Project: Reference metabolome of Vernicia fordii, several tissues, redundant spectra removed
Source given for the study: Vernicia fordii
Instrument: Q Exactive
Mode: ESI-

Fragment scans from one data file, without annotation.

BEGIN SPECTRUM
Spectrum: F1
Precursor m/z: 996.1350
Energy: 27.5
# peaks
mz:185.0242 int:4 / mz:201.0190 int:4 / mz:203.0350 int:4 / mz:229.0144 int:9 / mz:257.0096 int:8
mz:261.0046 int:4 / mz:273.0049 int:4 / mz:274.0125 int:4 / mz:275.0203 int:37 / mz:299.9916 int:6
mz:300.9995 int:100 / mz:302.0029 int:6 / mz:546.0905 int:7 / mz:848.0970 int:11
END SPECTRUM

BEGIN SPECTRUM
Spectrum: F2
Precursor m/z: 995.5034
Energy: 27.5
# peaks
mz:83.0127 int:18 / mz:125.0237 int:92 / mz:137.0238 int:83 / mz:146.0368 int:23 / mz:164.0111 int:22
mz:165.0190 int:45 / mz:167.0346 int:21 / mz:271.1348 int:32 / mz:313.1457 int:22 / mz:827.4641 int:21
mz:933.5029 int:18 / mz:977.4930 int:100 / mz:978.4945 int:33 / mz:995.5035 int:79
END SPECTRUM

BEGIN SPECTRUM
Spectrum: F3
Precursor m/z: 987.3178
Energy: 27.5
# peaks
mz:107.0130 int:4 / mz:123.0080 int:8 / mz:125.0237 int:11 / mz:151.0031 int:9 / mz:168.0059 int:2
mz:169.0138 int:15 / mz:255.0301 int:5 / mz:271.0238 int:7 / mz:300.0279 int:16 / mz:301.0353 int:12
mz:447.0942 int:21 / mz:448.0970 int:3 / mz:539.2145 int:100 / mz:540.2183 int:12
END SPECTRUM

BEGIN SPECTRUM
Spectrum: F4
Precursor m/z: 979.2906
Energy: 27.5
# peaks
mz:107.0129 int:3 / mz:109.0288 int:2 / mz:123.0081 int:9 / mz:125.0237 int:32 / mz:139.0031 int:3
mz:151.0032 int:5 / mz:168.0062 int:4 / mz:169.0138 int:42 / mz:211.0247 int:4 / mz:289.0727 int:13
mz:441.0837 int:26 / mz:442.0871 int:3 / mz:537.1989 int:100 / mz:538.2023 int:12
END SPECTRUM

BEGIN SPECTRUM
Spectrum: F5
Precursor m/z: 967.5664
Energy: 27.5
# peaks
mz:71.0127 int:8 / mz:89.0234 int:6 / mz:101.0235 int:6 / mz:113.0236 int:3 / mz:125.0236 int:2
mz:195.1389 int:7 / mz:223.1342 int:5 / mz:275.2023 int:5 / mz:293.2130 int:100 / mz:294.2162 int:8
mz:397.1358 int:16 / mz:415.1468 int:9 / mz:691.3574 int:3
END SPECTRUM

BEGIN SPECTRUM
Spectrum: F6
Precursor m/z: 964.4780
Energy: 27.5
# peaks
mz:71.0128 int:74 / mz:92.8662 int:28 / mz:96.9592 int:35 / mz:113.0235 int:33 / mz:125.0234 int:54
mz:207.1019 int:62 / mz:209.1177 int:51 / mz:225.1133 int:51 / mz:228.1293 int:24 / mz:229.8493 int:43
mz:247.0945 int:46 / mz:277.2173 int:100 / mz:397.1337 int:42 / mz:883.4713 int:42
END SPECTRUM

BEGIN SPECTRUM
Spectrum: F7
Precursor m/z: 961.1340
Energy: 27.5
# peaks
mz:95.0129 int:7 / mz:107.0130 int:8 / mz:123.0081 int:17 / mz:125.0237 int:81 / mz:168.0060 int:8
mz:169.0139 int:93 / mz:179.0347 int:7 / mz:295.0467 int:8 / mz:313.0574 int:19 / mz:447.0578 int:9
mz:465.0683 int:30 / mz:573.0906 int:8 / mz:617.0799 int:100 / mz:618.0834 int:13
END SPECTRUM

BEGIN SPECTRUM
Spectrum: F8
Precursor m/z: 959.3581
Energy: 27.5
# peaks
mz:107.0130 int:2 / mz:123.0080 int:9 / mz:125.0237 int:9 / mz:139.0031 int:2 / mz:140.0110 int:2
mz:151.0031 int:6 / mz:169.0139 int:11 / mz:300.9996 int:11 / mz:523.2195 int:100 / mz:524.2228 int:11
END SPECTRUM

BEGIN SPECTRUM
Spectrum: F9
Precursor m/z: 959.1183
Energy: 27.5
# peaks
mz:145.0289 int:4 / mz:201.0192 int:4 / mz:217.0141 int:6 / mz:229.0143 int:6 / mz:245.0095 int:8
mz:270.9892 int:4 / mz:273.0046 int:11 / mz:275.0204 int:8 / mz:298.9843 int:4 / mz:299.9918 int:5
mz:300.9995 int:100 / mz:302.0029 int:6 / mz:349.0208 int:4 / mz:959.1183 int:5
END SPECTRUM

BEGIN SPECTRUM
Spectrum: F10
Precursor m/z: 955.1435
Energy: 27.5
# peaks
mz:258.0170 int:2 / mz:270.9890 int:22 / mz:283.9968 int:4 / mz:285.0046 int:8 / mz:286.0121 int:4
mz:298.9839 int:37 / mz:299.9897 int:6 / mz:300.9993 int:7 / mz:302.0029 int:4 / mz:312.9995 int:11
mz:314.0074 int:59 / mz:315.0118 int:5 / mz:477.0680 int:100 / mz:478.0711 int:11
END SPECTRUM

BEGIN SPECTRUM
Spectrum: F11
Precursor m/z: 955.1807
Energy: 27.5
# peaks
mz:107.0130 int:2 / mz:125.0238 int:3 / mz:151.0031 int:7 / mz:169.0141 int:3 / mz:178.9983 int:4
mz:243.0303 int:5 / mz:255.0302 int:16 / mz:271.0253 int:32 / mz:272.0297 int:3 / mz:300.0282 int:68
mz:301.0352 int:35 / mz:302.0391 int:2 / mz:463.0894 int:100 / mz:464.0926 int:10
END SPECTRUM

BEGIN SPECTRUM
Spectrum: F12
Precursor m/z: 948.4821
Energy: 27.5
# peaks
mz:71.0128 int:20 / mz:89.0234 int:16 / mz:101.0234 int:14 / mz:125.0236 int:10 / mz:209.1183 int:100
mz:210.1217 int:54 / mz:211.1244 int:18 / mz:227.1291 int:11 / mz:277.2181 int:42 / mz:278.2211 int:36
mz:279.2231 int:9 / mz:397.1364 int:25 / mz:398.1378 int:15 / mz:399.1407 int:16
END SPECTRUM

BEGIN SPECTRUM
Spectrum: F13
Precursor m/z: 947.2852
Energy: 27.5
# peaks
mz:107.0130 int:3 / mz:123.0080 int:9 / mz:125.0237 int:9 / mz:139.0031 int:3 / mz:151.0031 int:10
mz:169.0139 int:11 / mz:255.0304 int:5 / mz:271.0253 int:9 / mz:300.0281 int:20 / mz:301.0353 int:15
mz:347.1718 int:4 / mz:447.0942 int:29 / mz:499.1833 int:100 / mz:500.1868 int:11
END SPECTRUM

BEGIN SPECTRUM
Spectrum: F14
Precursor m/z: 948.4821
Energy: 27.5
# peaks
mz:71.0126 int:27 / mz:89.0232 int:20 / mz:101.0235 int:15 / mz:113.0239 int:12 / mz:209.1183 int:100
mz:210.1221 int:41 / mz:211.1237 int:21 / mz:227.1289 int:12 / mz:277.2180 int:51 / mz:278.2212 int:38
mz:279.2235 int:14 / mz:397.1358 int:28 / mz:398.1381 int:20 / mz:399.1402 int:21
END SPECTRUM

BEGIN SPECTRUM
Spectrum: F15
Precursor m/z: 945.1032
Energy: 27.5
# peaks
mz:125.0237 int:8 / mz:145.0289 int:5 / mz:191.0347 int:6 / mz:217.0140 int:5 / mz:229.0141 int:6
mz:245.0094 int:9 / mz:247.0250 int:10 / mz:270.9892 int:7 / mz:273.0046 int:14 / mz:275.0203 int:9
mz:298.9839 int:11 / mz:299.9915 int:5 / mz:300.9995 int:100 / mz:302.0025 int:7
END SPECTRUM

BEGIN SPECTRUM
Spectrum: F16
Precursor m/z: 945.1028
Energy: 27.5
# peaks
mz:125.0237 int:12 / mz:191.0348 int:5 / mz:217.0142 int:5 / mz:229.0141 int:7 / mz:245.0094 int:10
mz:247.0251 int:10 / mz:257.0095 int:5 / mz:270.9890 int:7 / mz:273.0046 int:16 / mz:275.0204 int:9
mz:298.9839 int:10 / mz:299.9915 int:5 / mz:300.9996 int:100 / mz:302.0030 int:7
END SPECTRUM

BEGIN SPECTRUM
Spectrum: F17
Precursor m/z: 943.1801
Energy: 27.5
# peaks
mz:139.0031 int:12 / mz:165.9904 int:12 / mz:178.9982 int:10 / mz:271.0254 int:25 / mz:287.0204 int:25
mz:315.0156 int:8 / mz:316.0230 int:68 / mz:317.0296 int:16 / mz:332.0181 int:69 / mz:333.0250 int:19
mz:463.0893 int:78 / mz:464.0927 int:8 / mz:479.0840 int:100 / mz:480.0876 int:8
END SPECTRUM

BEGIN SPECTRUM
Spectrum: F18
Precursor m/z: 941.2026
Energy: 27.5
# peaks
mz:125.0237 int:32 / mz:169.0138 int:46 / mz:211.0246 int:12 / mz:255.0303 int:12 / mz:271.0247 int:22
mz:271.0473 int:19 / mz:299.9917 int:18 / mz:300.0283 int:48 / mz:301.0352 int:24 / mz:313.0576 int:18
mz:315.0154 int:19 / mz:463.0893 int:74 / mz:477.1103 int:100 / mz:478.1143 int:10
END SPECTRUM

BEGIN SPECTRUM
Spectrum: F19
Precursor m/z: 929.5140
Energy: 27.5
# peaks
mz:71.0127 int:19 / mz:89.0234 int:14 / mz:101.0235 int:13 / mz:113.0236 int:8 / mz:125.0237 int:5
mz:183.1387 int:6 / mz:211.1339 int:100 / mz:212.1374 int:5 / mz:235.0826 int:6 / mz:277.2178 int:60
mz:379.1253 int:12 / mz:397.1360 int:41 / mz:415.1467 int:8 / mz:591.2666 int:7
END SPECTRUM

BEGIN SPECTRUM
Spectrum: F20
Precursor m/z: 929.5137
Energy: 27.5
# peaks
mz:71.0127 int:15 / mz:89.0233 int:13 / mz:101.0235 int:11 / mz:113.0236 int:7 / mz:125.0237 int:6
mz:183.1386 int:5 / mz:211.1338 int:100 / mz:235.0826 int:5 / mz:277.2178 int:57 / mz:278.2215 int:5
mz:379.1254 int:13 / mz:397.1357 int:43 / mz:415.1470 int:8 / mz:591.2656 int:6
END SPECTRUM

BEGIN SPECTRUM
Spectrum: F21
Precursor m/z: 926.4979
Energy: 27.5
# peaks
mz:71.0128 int:22 / mz:89.0234 int:16 / mz:209.1183 int:100 / mz:210.1216 int:56 / mz:211.1233 int:14
mz:227.1294 int:22 / mz:255.2344 int:53 / mz:256.2372 int:41 / mz:257.2397 int:12 / mz:397.1346 int:30
mz:398.1408 int:14 / mz:399.1406 int:28 / mz:400.1397 int:14 / mz:762.9932 int:12
END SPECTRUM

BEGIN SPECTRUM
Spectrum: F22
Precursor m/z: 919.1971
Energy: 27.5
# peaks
mz:107.0130 int:5 / mz:109.0287 int:4 / mz:125.0237 int:63 / mz:145.0289 int:12 / mz:168.0061 int:5
mz:169.0138 int:97 / mz:211.0247 int:14 / mz:245.0823 int:4 / mz:271.0461 int:25 / mz:289.0725 int:20
mz:313.0573 int:20 / mz:441.0836 int:24 / mz:477.1064 int:100 / mz:478.1106 int:9
END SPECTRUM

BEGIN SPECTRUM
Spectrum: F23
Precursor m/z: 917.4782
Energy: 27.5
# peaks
mz:71.0127 int:16 / mz:83.0492 int:8 / mz:89.0234 int:15 / mz:101.0235 int:12 / mz:111.0807 int:8
mz:197.1181 int:38 / mz:209.1183 int:100 / mz:211.1339 int:9 / mz:227.1291 int:15 / mz:291.1971 int:13
mz:309.2081 int:86 / mz:310.2118 int:8 / mz:397.1359 int:38 / mz:415.1469 int:17
END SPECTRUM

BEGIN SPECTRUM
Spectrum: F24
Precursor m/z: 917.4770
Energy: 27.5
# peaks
mz:71.0127 int:17 / mz:83.0491 int:7 / mz:89.0234 int:13 / mz:96.9591 int:8 / mz:101.0235 int:11
mz:113.0236 int:8 / mz:197.1181 int:39 / mz:209.1182 int:100 / mz:211.1339 int:9 / mz:227.1288 int:15
mz:291.1970 int:13 / mz:309.2078 int:71 / mz:397.1360 int:45 / mz:415.1465 int:16
END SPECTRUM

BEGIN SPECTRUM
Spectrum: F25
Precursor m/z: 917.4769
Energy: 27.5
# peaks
mz:71.0127 int:44 / mz:89.0234 int:17 / mz:101.0235 int:15 / mz:113.0236 int:9 / mz:125.0237 int:11
mz:171.1022 int:30 / mz:201.1132 int:23 / mz:207.1026 int:16 / mz:209.1182 int:24 / mz:225.1133 int:32
mz:291.1974 int:19 / mz:293.2131 int:100 / mz:397.1361 int:34 / mz:415.1466 int:14
END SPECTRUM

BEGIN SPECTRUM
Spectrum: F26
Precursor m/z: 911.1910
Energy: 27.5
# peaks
mz:139.0031 int:11 / mz:151.0031 int:11 / mz:165.9903 int:11 / mz:255.0304 int:13 / mz:271.0254 int:39
mz:287.0204 int:13 / mz:299.0205 int:11 / mz:300.0282 int:27 / mz:301.0357 int:20 / mz:316.0231 int:41
mz:317.0307 int:38 / mz:447.0943 int:45 / mz:463.0892 int:100 / mz:464.0925 int:9
END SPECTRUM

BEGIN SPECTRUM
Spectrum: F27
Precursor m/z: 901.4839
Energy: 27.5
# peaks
mz:71.0128 int:98 / mz:89.0234 int:46 / mz:101.0235 int:46 / mz:171.1022 int:74 / mz:199.1340 int:33
mz:211.1340 int:86 / mz:225.1134 int:54 / mz:227.1291 int:47 / mz:277.2179 int:81 / mz:291.1976 int:71
mz:293.2130 int:88 / mz:397.1361 int:100 / mz:415.1468 int:32 / mz:901.4825 int:96
END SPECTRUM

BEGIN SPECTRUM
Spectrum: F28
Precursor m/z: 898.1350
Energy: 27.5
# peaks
mz:125.0237 int:5 / mz:159.0447 int:6 / mz:175.0397 int:9 / mz:191.0348 int:10 / mz:203.0349 int:19
mz:205.0505 int:15 / mz:229.0144 int:11 / mz:231.0301 int:17 / mz:249.0407 int:7 / mz:257.0097 int:9
mz:275.0204 int:41 / mz:300.9996 int:100 / mz:302.0029 int:7 / mz:866.1076 int:8
END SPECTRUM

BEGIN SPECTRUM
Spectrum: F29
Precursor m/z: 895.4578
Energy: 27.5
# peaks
mz:71.0127 int:14 / mz:89.0234 int:9 / mz:101.0235 int:7 / mz:183.1387 int:8 / mz:211.1339 int:100
mz:212.1372 int:7 / mz:220.1469 int:4 / mz:221.1546 int:11 / mz:236.1054 int:10 / mz:293.1764 int:8
mz:379.1257 int:5 / mz:397.1359 int:18 / mz:591.2666 int:13 / mz:609.2776 int:11
END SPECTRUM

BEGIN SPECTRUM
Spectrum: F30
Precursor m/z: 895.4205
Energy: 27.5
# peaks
mz:71.0127 int:100 / mz:89.0235 int:16 / mz:101.0235 int:17 / mz:109.0649 int:14 / mz:125.0236 int:12
mz:163.1125 int:10 / mz:207.1025 int:38 / mz:209.1181 int:12 / mz:211.1339 int:82 / mz:225.1135 int:22
mz:397.1358 int:27 / mz:799.3729 int:16 / mz:817.3901 int:24 / mz:818.3973 int:10
END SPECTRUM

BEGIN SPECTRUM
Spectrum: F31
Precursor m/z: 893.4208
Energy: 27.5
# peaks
mz:109.0286 int:7 / mz:123.0444 int:4 / mz:125.0237 int:64 / mz:137.0237 int:7 / mz:151.0395 int:4
mz:169.0138 int:100 / mz:170.0174 int:4 / mz:193.0142 int:4 / mz:203.0714 int:5 / mz:245.0823 int:7
mz:271.0620 int:6 / mz:289.0725 int:38 / mz:441.0836 int:70 / mz:442.0873 int:7
END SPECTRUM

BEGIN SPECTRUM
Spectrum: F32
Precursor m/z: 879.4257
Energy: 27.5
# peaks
mz:61.9872 int:7 / mz:71.0127 int:17 / mz:89.0234 int:15 / mz:101.0235 int:13 / mz:113.0236 int:7
mz:125.0238 int:9 / mz:183.1388 int:7 / mz:209.1183 int:100 / mz:211.1339 int:89 / mz:227.1290 int:15
mz:379.1263 int:9 / mz:397.1360 int:39 / mz:415.1472 int:8 / mz:609.2772 int:10
END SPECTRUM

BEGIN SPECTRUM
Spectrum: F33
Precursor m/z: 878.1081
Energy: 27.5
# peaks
mz:145.0288 int:4 / mz:173.0242 int:4 / mz:201.0190 int:4 / mz:217.0140 int:5 / mz:229.0141 int:6
mz:245.0094 int:11 / mz:273.0048 int:19 / mz:275.0203 int:11 / mz:298.9843 int:5 / mz:299.9914 int:4
mz:300.9995 int:100 / mz:302.0031 int:6 / mz:349.0209 int:4 / mz:544.0747 int:6
END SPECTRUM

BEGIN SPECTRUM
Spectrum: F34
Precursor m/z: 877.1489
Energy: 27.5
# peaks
mz:95.0129 int:14 / mz:107.0130 int:13 / mz:123.0080 int:43 / mz:125.0237 int:100 / mz:139.0032 int:8
mz:140.0109 int:8 / mz:166.9982 int:10 / mz:168.0060 int:13 / mz:169.0138 int:95 / mz:421.1154 int:8
mz:573.1259 int:7 / mz:707.1262 int:9 / mz:725.1379 int:33 / mz:877.1495 int:81
END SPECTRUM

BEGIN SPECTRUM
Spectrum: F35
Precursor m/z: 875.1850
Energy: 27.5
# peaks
mz:109.0286 int:41 / mz:125.0237 int:100 / mz:137.0237 int:53 / mz:161.0240 int:70 / mz:177.0189 int:85
mz:229.0508 int:25 / mz:245.0821 int:28 / mz:271.0618 int:96 / mz:289.0725 int:87 / mz:433.0941 int:38
mz:553.1152 int:43 / mz:571.1257 int:44 / mz:705.1614 int:25 / mz:723.1729 int:88
END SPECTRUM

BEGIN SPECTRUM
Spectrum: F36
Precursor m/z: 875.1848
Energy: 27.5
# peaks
mz:109.0286 int:35 / mz:125.0237 int:100 / mz:137.0238 int:54 / mz:161.0240 int:72 / mz:169.0136 int:27
mz:177.0190 int:80 / mz:229.0505 int:24 / mz:245.0824 int:25 / mz:271.0618 int:91 / mz:289.0725 int:85
mz:433.0947 int:35 / mz:553.1154 int:50 / mz:571.1259 int:52 / mz:723.1738 int:86
END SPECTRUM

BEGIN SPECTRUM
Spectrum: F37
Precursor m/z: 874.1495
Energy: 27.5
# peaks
mz:61.9872 int:5 / mz:125.0236 int:12 / mz:165.0184 int:3 / mz:169.0139 int:7 / mz:201.0190 int:4
mz:203.0354 int:4 / mz:229.0145 int:8 / mz:249.0405 int:4 / mz:257.0096 int:6 / mz:275.0205 int:24
mz:299.9913 int:4 / mz:300.9997 int:100 / mz:302.0031 int:7 / mz:874.1482 int:10
END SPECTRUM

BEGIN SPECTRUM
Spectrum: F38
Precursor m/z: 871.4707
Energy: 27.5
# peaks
mz:71.0127 int:15 / mz:73.0283 int:3 / mz:85.0284 int:4 / mz:89.0234 int:11 / mz:101.0235 int:12
mz:113.0236 int:6 / mz:119.0342 int:3 / mz:125.0237 int:4 / mz:151.1122 int:12 / mz:169.1230 int:72
mz:213.1133 int:9 / mz:221.0663 int:4 / mz:277.2177 int:18 / mz:871.4718 int:100
END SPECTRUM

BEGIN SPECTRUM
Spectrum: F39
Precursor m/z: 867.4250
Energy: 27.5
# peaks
mz:71.0127 int:8 / mz:83.0492 int:5 / mz:89.0233 int:7 / mz:101.0235 int:6 / mz:113.0234 int:3
mz:125.0237 int:5 / mz:163.1122 int:4 / mz:209.1182 int:100 / mz:210.1214 int:5 / mz:227.1290 int:16
mz:379.1250 int:4 / mz:397.1361 int:21 / mz:415.1466 int:5 / mz:607.2608 int:3
END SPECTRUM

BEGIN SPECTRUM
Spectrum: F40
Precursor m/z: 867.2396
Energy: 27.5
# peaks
mz:123.0444 int:7 / mz:125.0237 int:4 / mz:167.0345 int:23 / mz:227.0350 int:24 / mz:229.0505 int:4
mz:255.0302 int:35 / mz:256.0360 int:5 / mz:273.0775 int:38 / mz:274.0809 int:3 / mz:284.0332 int:45
mz:285.0408 int:44 / mz:431.0991 int:100 / mz:432.1026 int:10 / mz:435.1309 int:6
END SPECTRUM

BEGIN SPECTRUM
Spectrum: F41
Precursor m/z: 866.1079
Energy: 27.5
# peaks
mz:175.0397 int:10 / mz:203.0349 int:18 / mz:205.0505 int:14 / mz:229.0143 int:9 / mz:231.0299 int:16
mz:247.0251 int:8 / mz:249.0408 int:8 / mz:257.0096 int:8 / mz:275.0204 int:44 / mz:293.0312 int:8
mz:300.9996 int:100 / mz:302.0027 int:8 / mz:319.0098 int:8 / mz:866.1072 int:7
END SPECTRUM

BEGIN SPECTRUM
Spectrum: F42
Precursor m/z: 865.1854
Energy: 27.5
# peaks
mz:123.0081 int:5 / mz:125.0237 int:9 / mz:169.0137 int:5 / mz:207.1025 int:5 / mz:209.1182 int:9
mz:229.0144 int:8 / mz:245.0097 int:5 / mz:249.0406 int:5 / mz:257.0092 int:5 / mz:275.0204 int:12
mz:299.9919 int:4 / mz:300.9997 int:100 / mz:302.0036 int:7 / mz:865.1834 int:35
END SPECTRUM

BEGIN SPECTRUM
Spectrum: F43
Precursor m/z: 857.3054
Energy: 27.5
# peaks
mz:109.0286 int:32 / mz:123.0444 int:25 / mz:149.0238 int:27 / mz:151.0396 int:15 / mz:161.0239 int:100
mz:163.0396 int:67 / mz:175.0396 int:12 / mz:189.0190 int:11 / mz:203.0349 int:12 / mz:313.0724 int:20
mz:325.0723 int:43 / mz:449.1255 int:12 / mz:467.1357 int:98 / mz:468.1389 int:13
END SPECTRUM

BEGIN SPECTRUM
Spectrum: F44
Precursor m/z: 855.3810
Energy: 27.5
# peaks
mz:61.9872 int:16 / mz:71.0126 int:14 / mz:89.0234 int:16 / mz:101.0237 int:11 / mz:125.0238 int:15
mz:209.1182 int:100 / mz:211.1339 int:100 / mz:227.1290 int:31 / mz:379.1260 int:15 / mz:397.1362 int:61
mz:415.1472 int:11 / mz:591.2682 int:12 / mz:609.2777 int:21 / mz:855.3810 int:41
END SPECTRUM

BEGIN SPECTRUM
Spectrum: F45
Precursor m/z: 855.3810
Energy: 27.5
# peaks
mz:61.9872 int:11 / mz:71.0127 int:12 / mz:89.0236 int:12 / mz:101.0236 int:10 / mz:125.0238 int:19
mz:209.1182 int:100 / mz:211.1340 int:84 / mz:227.1291 int:23 / mz:379.1243 int:14 / mz:397.1359 int:52
mz:415.1472 int:11 / mz:591.2687 int:10 / mz:607.2621 int:12 / mz:855.3835 int:48
END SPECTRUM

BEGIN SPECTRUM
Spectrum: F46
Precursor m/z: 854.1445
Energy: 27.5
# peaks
mz:95.0130 int:15 / mz:107.0130 int:10 / mz:123.0080 int:37 / mz:125.0237 int:93 / mz:139.0030 int:7
mz:140.0111 int:6 / mz:166.9982 int:14 / mz:168.0060 int:10 / mz:169.0137 int:100 / mz:313.0571 int:4
mz:380.0990 int:5 / mz:684.1215 int:4 / mz:702.1321 int:18 / mz:854.1437 int:77
END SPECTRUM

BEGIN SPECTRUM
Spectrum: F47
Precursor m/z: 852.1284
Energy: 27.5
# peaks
mz:95.0129 int:11 / mz:107.0129 int:9 / mz:123.0080 int:35 / mz:124.0165 int:4 / mz:125.0237 int:76
mz:139.0031 int:6 / mz:140.0110 int:7 / mz:166.9981 int:11 / mz:168.0060 int:13 / mz:169.0138 int:100
mz:378.0842 int:5 / mz:682.1058 int:6 / mz:700.1168 int:27 / mz:852.1282 int:63
END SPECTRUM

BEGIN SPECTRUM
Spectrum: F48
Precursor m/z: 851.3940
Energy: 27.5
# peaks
mz:59.0127 int:20 / mz:71.0127 int:72 / mz:89.0234 int:17 / mz:101.0234 int:14 / mz:113.0235 int:9
mz:163.1123 int:10 / mz:171.1022 int:31 / mz:201.1131 int:23 / mz:207.1026 int:18 / mz:209.1182 int:100
mz:225.1133 int:33 / mz:227.1289 int:14 / mz:397.1358 int:31 / mz:415.1469 int:9
END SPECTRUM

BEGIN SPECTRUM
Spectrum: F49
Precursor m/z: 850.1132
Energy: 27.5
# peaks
mz:123.0080 int:5 / mz:125.0237 int:15 / mz:169.0139 int:14 / mz:201.0191 int:5 / mz:203.0348 int:6
mz:229.0144 int:11 / mz:231.0300 int:6 / mz:249.0409 int:12 / mz:257.0097 int:9 / mz:275.0204 int:43
mz:300.9995 int:100 / mz:302.0032 int:6 / mz:548.1053 int:11 / mz:850.1124 int:37
END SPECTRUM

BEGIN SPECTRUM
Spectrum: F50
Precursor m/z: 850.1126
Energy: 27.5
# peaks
mz:123.0081 int:2 / mz:125.0237 int:9 / mz:169.0138 int:10 / mz:185.0241 int:3 / mz:201.0192 int:2
mz:229.0143 int:4 / mz:283.9969 int:3 / mz:299.9920 int:3 / mz:300.9995 int:100 / mz:302.0029 int:6
mz:548.1058 int:35 / mz:549.1088 int:4
END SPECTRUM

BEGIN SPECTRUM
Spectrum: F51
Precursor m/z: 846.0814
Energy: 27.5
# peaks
mz:145.0289 int:9 / mz:161.0241 int:9 / mz:173.0242 int:9 / mz:189.0192 int:10 / mz:217.0142 int:15
mz:229.0145 int:10 / mz:245.0095 int:24 / mz:270.9890 int:15 / mz:273.0048 int:41 / mz:275.0204 int:15
mz:298.9840 int:25 / mz:299.9912 int:9 / mz:300.9996 int:100 / mz:544.0745 int:9
END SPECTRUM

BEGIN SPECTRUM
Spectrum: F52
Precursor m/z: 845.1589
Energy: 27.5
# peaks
mz:95.0129 int:10 / mz:107.0131 int:10 / mz:121.0287 int:15 / mz:123.0080 int:30 / mz:125.0237 int:94
mz:139.0031 int:7 / mz:166.9980 int:8 / mz:168.0060 int:10 / mz:169.0138 int:100 / mz:313.0571 int:17
mz:465.0682 int:14 / mz:675.1371 int:15 / mz:693.1472 int:21 / mz:845.1584 int:56
END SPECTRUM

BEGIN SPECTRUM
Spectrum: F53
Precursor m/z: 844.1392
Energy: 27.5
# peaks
mz:123.0082 int:2 / mz:125.0238 int:9 / mz:145.0289 int:4 / mz:169.0138 int:6 / mz:185.0242 int:3
mz:201.0192 int:2 / mz:229.0142 int:5 / mz:245.0098 int:2 / mz:257.0097 int:4 / mz:275.0204 int:16
mz:299.9919 int:3 / mz:300.9996 int:100 / mz:302.0029 int:7 / mz:844.1396 int:13
END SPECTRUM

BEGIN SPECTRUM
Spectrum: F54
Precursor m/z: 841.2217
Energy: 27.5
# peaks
mz:95.0128 int:9 / mz:107.0129 int:14 / mz:123.0080 int:28 / mz:125.0236 int:100 / mz:139.0030 int:8
mz:166.9980 int:8 / mz:168.0060 int:11 / mz:169.0137 int:94 / mz:211.0244 int:8 / mz:519.1884 int:8
mz:537.1986 int:7 / mz:671.1984 int:12 / mz:689.2100 int:27 / mz:841.2219 int:84
END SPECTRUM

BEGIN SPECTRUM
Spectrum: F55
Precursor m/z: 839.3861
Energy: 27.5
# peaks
mz:59.0125 int:17 / mz:61.9872 int:47 / mz:71.0128 int:12 / mz:82.9529 int:15 / mz:96.9590 int:18
mz:101.0234 int:11 / mz:125.0235 int:18 / mz:169.0134 int:13 / mz:211.1338 int:100 / mz:397.1378 int:24
mz:591.2603 int:20 / mz:609.2775 int:20 / mz:803.4100 int:10 / mz:839.3878 int:48
END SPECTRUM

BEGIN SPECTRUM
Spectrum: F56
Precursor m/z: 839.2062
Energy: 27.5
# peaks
mz:185.0240 int:2 / mz:229.0143 int:3 / mz:283.9968 int:2 / mz:300.9996 int:100 / mz:302.0028 int:6
END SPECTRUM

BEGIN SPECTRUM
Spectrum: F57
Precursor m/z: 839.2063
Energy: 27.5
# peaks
mz:185.0241 int:2 / mz:229.0145 int:3 / mz:283.9969 int:3 / mz:299.9922 int:2 / mz:300.9996 int:100
mz:302.0032 int:7
END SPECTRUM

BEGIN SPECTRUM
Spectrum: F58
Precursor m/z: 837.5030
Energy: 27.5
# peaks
mz:59.0127 int:14 / mz:71.0128 int:13 / mz:96.9592 int:97 / mz:195.1388 int:12 / mz:197.1186 int:15
mz:209.1183 int:17 / mz:253.0932 int:20 / mz:275.2026 int:10 / mz:289.1818 int:45 / mz:291.1974 int:34
mz:293.2132 int:100 / mz:294.2169 int:10 / mz:307.1924 int:40 / mz:309.2070 int:10
END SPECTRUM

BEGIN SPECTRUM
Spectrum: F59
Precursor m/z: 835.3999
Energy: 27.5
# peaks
mz:59.0127 int:8 / mz:71.0127 int:8 / mz:83.0492 int:6 / mz:89.0234 int:8 / mz:101.0235 int:6
mz:113.0236 int:4 / mz:125.0237 int:4 / mz:163.1124 int:4 / mz:209.1182 int:100 / mz:210.1216 int:6
mz:227.1290 int:15 / mz:379.1256 int:3 / mz:397.1360 int:19 / mz:415.1467 int:5
END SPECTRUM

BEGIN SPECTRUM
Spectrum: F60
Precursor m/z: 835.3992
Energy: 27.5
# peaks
mz:59.0126 int:10 / mz:71.0127 int:8 / mz:83.0491 int:6 / mz:89.0233 int:7 / mz:101.0234 int:6
mz:113.0235 int:4 / mz:125.0236 int:3 / mz:163.1123 int:4 / mz:165.1279 int:3 / mz:209.1181 int:100
mz:210.1214 int:6 / mz:227.1288 int:15 / mz:397.1358 int:19 / mz:415.1465 int:5
END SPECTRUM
